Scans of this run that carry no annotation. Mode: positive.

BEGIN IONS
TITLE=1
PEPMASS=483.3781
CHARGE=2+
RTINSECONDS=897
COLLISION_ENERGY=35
102.0678 7
133.0861 100
134.0896 9
147.3465 6
147.3570 12
147.3668 8
155.0994 8
173.4590 25
177.1125 51
178.1158 6
199.1258 15
221.1388 21
283.1758 36
284.1792 22
340.2107 27
340.7125 7
415.2552 5
459.2820 9
466.3838 39
503.3077 17
547.3334 9
591.3585 10
END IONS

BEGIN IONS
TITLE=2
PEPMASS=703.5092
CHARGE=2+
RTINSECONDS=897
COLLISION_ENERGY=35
131.0703 11
133.0861 100
134.0895 7
173.4559 30
173.4654 17
177.1125 42
199.1256 12
221.1391 17
309.1913 7
341.3431 13
385.3693 11
694.9976 11
784.4919 6
828.5176 9
899.5496 6
943.5708 7
960.5951 6
1080.7955 10
1081.8020 6
1124.8267 7
1168.8536 7
1169.8726 6
END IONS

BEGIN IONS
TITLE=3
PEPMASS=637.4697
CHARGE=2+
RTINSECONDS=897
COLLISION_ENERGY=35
117.0911 15
133.0861 100
134.0894 15
173.4574 61
173.4661 12
175.0964 12
177.1124 44
199.1255 12
221.1388 25
243.1533 10
265.1648 10
299.0634 8
309.1906 10
339.2907 18
341.3430 12
353.2195 8
603.5372 15
829.5225 8
905.7063 11
919.2283 8
993.7485 9
1037.7784 10
END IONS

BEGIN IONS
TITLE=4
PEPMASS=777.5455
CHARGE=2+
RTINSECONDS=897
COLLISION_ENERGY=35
133.0861 100
134.0896 7
173.4576 67
173.4668 16
175.0969 10
177.1125 56
199.1256 18
221.1386 27
243.1532 10
265.1651 17
291.7183 9
309.1920 13
313.3097 18
353.2179 12
357.3376 10
408.4524 8
452.4393 7
457.6700 7
563.7438 7
597.5842 7
1048.6431 11
1093.6903 8
END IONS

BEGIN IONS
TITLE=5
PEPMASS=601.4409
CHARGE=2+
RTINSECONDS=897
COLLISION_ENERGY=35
117.0910 10
131.0705 7
133.0860 100
161.1175 7
173.4580 66
177.1124 45
199.1254 13
221.1386 19
265.1649 7
309.1922 7
313.3111 13
353.2181 7
357.3381 9
397.2447 8
592.9267 8
679.4138 8
740.4664 9
767.4691 6
784.4886 9
828.5219 8
876.6644 8
1052.7756 7
END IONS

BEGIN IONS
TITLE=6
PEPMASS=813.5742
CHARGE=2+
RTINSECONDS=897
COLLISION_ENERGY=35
147.3487 16
147.3587 27
173.4623 53
175.0969 15
177.1125 100
178.1158 11
199.1256 16
221.1389 38
243.1525 15
283.1753 15
309.1909 16
341.3425 34
385.3686 18
386.3728 14
679.4235 11
805.5606 16
806.0637 14
1049.6586 13
1137.6989 11
1301.9423 16
1302.9403 11
1389.9875 24
END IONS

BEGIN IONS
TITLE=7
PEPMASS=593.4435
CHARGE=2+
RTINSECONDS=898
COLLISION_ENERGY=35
117.0911 14
133.0861 100
173.4537 17
173.4632 47
177.1125 54
199.1258 13
214.6447 6
221.1389 12
243.1517 6
283.1767 8
309.1921 7
325.4502 6
341.3434 6
385.3689 9
450.2764 13
679.4100 6
680.4171 7
696.4428 9
740.4737 7
828.5115 9
905.6826 6
948.7118 6
END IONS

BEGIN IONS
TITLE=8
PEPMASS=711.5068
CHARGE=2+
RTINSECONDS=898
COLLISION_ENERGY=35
131.0705 9
133.0861 100
173.4596 58
177.1124 60
199.1261 11
221.1388 33
265.1653 10
283.1762 8
313.3109 15
357.3376 15
703.4990 7
711.5057 15
943.5700 7
961.5987 8
987.5983 7
1004.6243 8
1008.7377 8
1052.7715 8
1092.6670 6
1096.7970 8
1097.7979 9
1184.8563 7
END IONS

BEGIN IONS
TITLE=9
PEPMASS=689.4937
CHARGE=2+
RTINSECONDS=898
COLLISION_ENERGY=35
131.0705 7
133.0861 100
173.4536 10
173.4627 41
177.1125 44
199.1255 13
221.1388 25
229.6519 6
265.1645 8
309.1923 7
313.3113 18
353.2188 8
544.8400 7
674.3205 8
680.9820 7
681.4831 11
916.5691 7
965.7167 7
1096.7983 9
1140.8242 7
1141.8190 7
1184.8458 12
END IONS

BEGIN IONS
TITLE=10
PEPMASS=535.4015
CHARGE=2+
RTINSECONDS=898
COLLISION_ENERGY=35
117.0912 10
133.0861 100
155.0991 7
173.4553 32
173.4650 23
177.1124 41
199.1263 12
221.1390 35
313.3123 8
406.2490 11
472.4095 7
547.3358 9
591.3579 8
608.3884 8
617.5143 8
635.3853 8
679.4100 11
705.9989 7
708.7410 7
723.4447 12
920.6741 7
1056.9189 7
END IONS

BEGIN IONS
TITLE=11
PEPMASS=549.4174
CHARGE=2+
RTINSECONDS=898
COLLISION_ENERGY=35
117.0912 14
133.0862 100
169.7919 8
173.4570 86
173.4664 23
175.0968 9
177.1126 49
199.1259 25
221.1389 47
243.1517 11
243.6550 9
309.1920 10
341.3430 11
353.2183 16
355.7308 8
406.2502 18
506.6770 9
547.3325 10
591.3619 21
635.3882 19
652.4116 10
740.4659 10
END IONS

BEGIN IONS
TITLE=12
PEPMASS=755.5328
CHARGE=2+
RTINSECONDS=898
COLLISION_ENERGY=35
133.0861 100
145.4796 6
147.3449 10
147.3548 21
147.3641 11
147.3748 7
173.4570 40
173.4661 10
177.1125 50
178.9406 7
199.1248 7
221.1392 14
223.1537 11
309.1926 8
313.3112 16
347.3946 6
353.2178 9
357.3377 9
402.0865 7
747.5212 9
755.5330 19
1337.6012 8
END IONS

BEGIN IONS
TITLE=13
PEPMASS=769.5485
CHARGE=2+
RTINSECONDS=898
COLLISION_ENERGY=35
131.0705 6
133.0861 100
173.4567 34
173.4662 11
175.0970 7
177.1125 46
199.1256 8
221.1391 28
229.6523 10
265.1657 7
283.1758 11
309.1917 10
341.3425 17
353.2186 10
385.3693 12
761.5367 6
769.5413 12
916.5728 6
1004.6231 9
1048.6511 7
1256.9131 6
1300.9286 7
END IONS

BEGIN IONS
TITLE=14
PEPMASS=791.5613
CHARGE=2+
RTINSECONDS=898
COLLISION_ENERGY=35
133.0864 100
134.0895 8
173.4530 15
173.4630 62
177.1127 47
199.1266 11
221.1396 20
253.2901 6
265.1650 8
278.4086 7
341.3419 14
353.2182 14
385.3681 14
408.2678 6
434.3418 6
626.6234 7
660.1584 7
764.1910 7
783.5528 13
1168.8458 8
1210.8567 8
1348.1219 6
END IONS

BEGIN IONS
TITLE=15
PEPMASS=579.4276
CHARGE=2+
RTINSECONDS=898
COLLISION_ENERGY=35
117.0911 18
124.0808 12
133.0861 100
173.4614 86
177.1126 73
199.1259 21
207.6390 11
221.1388 23
265.1663 8
284.8911 9
303.0153 9
313.3108 17
397.2458 13
450.2761 9
450.7798 11
581.7562 8
642.4489 9
723.4343 13
730.9883 10
768.4744 9
789.2379 10
974.4322 9
END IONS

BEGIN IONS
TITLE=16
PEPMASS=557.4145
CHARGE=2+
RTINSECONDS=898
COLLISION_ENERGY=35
117.0910 8
133.0860 100
134.0891 7
139.1932 7
173.4534 20
173.4628 79
177.1125 45
193.6007 7
199.1260 20
221.1390 28
241.6138 8
243.1524 8
265.1648 7
372.2319 7
428.2628 13
462.4861 8
548.9000 12
723.4385 9
813.0858 7
832.6325 9
920.6852 8
954.8925 8
END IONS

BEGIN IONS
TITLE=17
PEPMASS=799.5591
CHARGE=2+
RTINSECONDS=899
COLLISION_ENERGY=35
133.0861 100
133.6705 7
161.1173 11
163.8163 8
171.8473 7
173.4622 80
175.0968 14
177.1125 68
199.1265 10
221.1389 31
229.6524 13
243.1523 12
265.1649 10
312.4814 11
313.3113 21
357.3386 10
392.1787 10
594.1376 10
791.5435 13
799.5591 41
1207.9427 11
1272.9073 12
END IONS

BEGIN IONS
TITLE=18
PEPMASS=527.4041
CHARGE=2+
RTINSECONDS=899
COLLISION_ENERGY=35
117.0910 11
133.0861 100
134.0896 9
147.3524 8
147.3618 13
155.0990 8
173.4566 25
177.1125 55
199.1257 11
221.1389 25
265.1646 7
297.3169 7
327.2024 27
328.2057 24
384.2370 25
384.7390 11
503.3070 9
510.4097 44
547.3312 9
591.3598 9
608.3854 9
635.3869 10
END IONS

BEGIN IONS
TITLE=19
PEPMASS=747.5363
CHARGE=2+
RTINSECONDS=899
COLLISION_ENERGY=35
131.0705 9
133.0861 100
173.4613 81
177.1126 47
199.1254 10
205.5466 6
221.1388 24
257.0484 6
265.1653 7
309.1912 12
327.2033 7
341.3420 16
385.3697 17
496.8767 6
739.0215 10
739.5261 9
747.5405 20
916.5663 10
1035.7324 6
1124.8290 7
1212.8755 9
1344.9602 7
END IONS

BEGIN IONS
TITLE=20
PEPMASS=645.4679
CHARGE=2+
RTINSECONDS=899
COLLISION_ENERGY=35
117.0911 18
131.0704 14
133.0860 100
173.4556 78
173.4651 56
177.1123 52
199.1249 10
221.1391 18
251.6654 12
263.8458 10
309.1910 10
313.3106 22
344.4744 10
357.3372 12
637.4550 15
730.3459 11
786.8516 10
828.5165 14
960.5880 12
964.7209 10
1008.7365 11
1064.0427 11
END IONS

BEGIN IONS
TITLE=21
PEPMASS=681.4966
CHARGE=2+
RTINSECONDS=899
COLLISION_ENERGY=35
133.0861 100
173.4584 85
177.1126 51
199.1254 12
215.8485 8
219.1241 8
221.1392 20
229.6521 9
283.1764 11
341.3431 19
353.2181 11
369.2724 8
385.3703 11
496.2698 10
546.8408 8
554.9764 8
664.4620 20
673.4836 11
837.2966 8
992.7490 8
1067.8900 9
1124.8212 13
END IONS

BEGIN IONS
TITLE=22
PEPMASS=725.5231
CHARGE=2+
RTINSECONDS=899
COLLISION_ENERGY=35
133.0862 100
155.0992 17
161.1174 11
171.1890 9
173.4551 66
173.4651 57
177.1126 48
246.6685 11
251.6726 10
279.5923 10
305.7791 10
308.0538 11
341.3424 14
587.5211 12
621.1638 10
643.2964 11
649.0726 10
717.5115 12
725.5255 20
858.9899 11
1108.7986 11
1272.6628 13
END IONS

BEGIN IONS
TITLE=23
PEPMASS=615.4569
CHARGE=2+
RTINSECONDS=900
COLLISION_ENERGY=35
116.9357 7
117.0906 7
133.0861 100
134.0897 7
163.9057 8
173.4533 23
173.4628 93
177.1125 46
184.1962 9
199.1255 13
217.1631 10
221.1389 30
243.1503 8
248.0448 11
292.8840 11
341.3435 12
346.0012 10
679.4063 11
790.5160 10
812.0689 10
1004.1092 12
1048.8344 11
END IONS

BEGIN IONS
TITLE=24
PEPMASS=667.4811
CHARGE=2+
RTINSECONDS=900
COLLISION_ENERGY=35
133.0862 100
133.8553 11
147.7549 10
149.5331 11
158.8386 10
173.4561 94
173.4657 52
177.1125 64
179.3041 12
199.1257 16
201.8444 12
213.5479 13
217.5946 12
221.1392 46
234.1726 15
309.1913 13
321.0559 15
357.3380 18
368.6453 14
370.4799 14
427.6840 15
598.9886 15
END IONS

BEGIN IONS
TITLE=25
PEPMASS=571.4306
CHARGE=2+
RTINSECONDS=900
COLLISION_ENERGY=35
117.0913 16
133.0860 100
146.9959 14
147.3452 17
147.3552 47
147.3654 30
147.3748 21
157.5165 17
168.6063 14
173.4574 93
177.1123 43
195.2688 17
205.8942 15
221.1389 28
237.7961 14
260.5850 16
353.0769 20
446.3435 17
468.3096 19
543.2869 18
636.3903 23
882.4221 16
END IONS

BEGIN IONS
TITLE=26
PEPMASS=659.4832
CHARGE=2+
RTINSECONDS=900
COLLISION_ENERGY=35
117.0910 12
133.0861 100
173.4579 50
175.0970 10
177.1125 53
199.1257 13
221.1389 26
265.1646 9
283.1756 12
309.1919 8
341.3419 11
353.2189 12
385.3728 10
397.2456 11
767.4611 7
872.5464 12
916.5677 10
948.7181 8
960.6022 9
1036.7749 12
1080.8043 12
1125.8309 9
END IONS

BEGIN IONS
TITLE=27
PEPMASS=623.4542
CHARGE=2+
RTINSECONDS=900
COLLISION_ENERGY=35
117.0911 12
125.1783 5
130.7181 5
133.0861 100
144.3618 5
173.4540 17
173.4629 59
177.1124 37
199.1260 7
221.1391 24
243.1525 9
283.1760 7
296.2096 6
309.1911 13
313.3102 9
357.3383 14
368.6951 7
413.2603 6
607.8903 6
740.4649 11
767.4687 10
791.9838 7
END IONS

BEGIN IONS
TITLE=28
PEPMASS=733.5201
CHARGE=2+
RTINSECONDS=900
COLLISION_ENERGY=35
133.0861 100
173.4570 55
173.4661 13
177.1126 40
199.1259 11
221.1390 33
243.1526 7
265.1653 9
309.1914 14
313.3108 19
353.2197 9
357.3375 17
725.0054 14
725.5084 15
828.5153 9
872.5447 8
916.5702 12
1048.6460 7
1053.7719 12
1093.6852 9
1141.8176 7
1184.8507 11
END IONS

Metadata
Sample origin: Homo sapiens
MS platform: Obitrap ID-X Tribrid
Sample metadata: clinical group: deceased body donor; time: 2-10 days (fresh, pre-placement); material: tibial bone; decomposition stage: Fresh; method: reversed-phase C18, positive ESI, lipidomics
Project: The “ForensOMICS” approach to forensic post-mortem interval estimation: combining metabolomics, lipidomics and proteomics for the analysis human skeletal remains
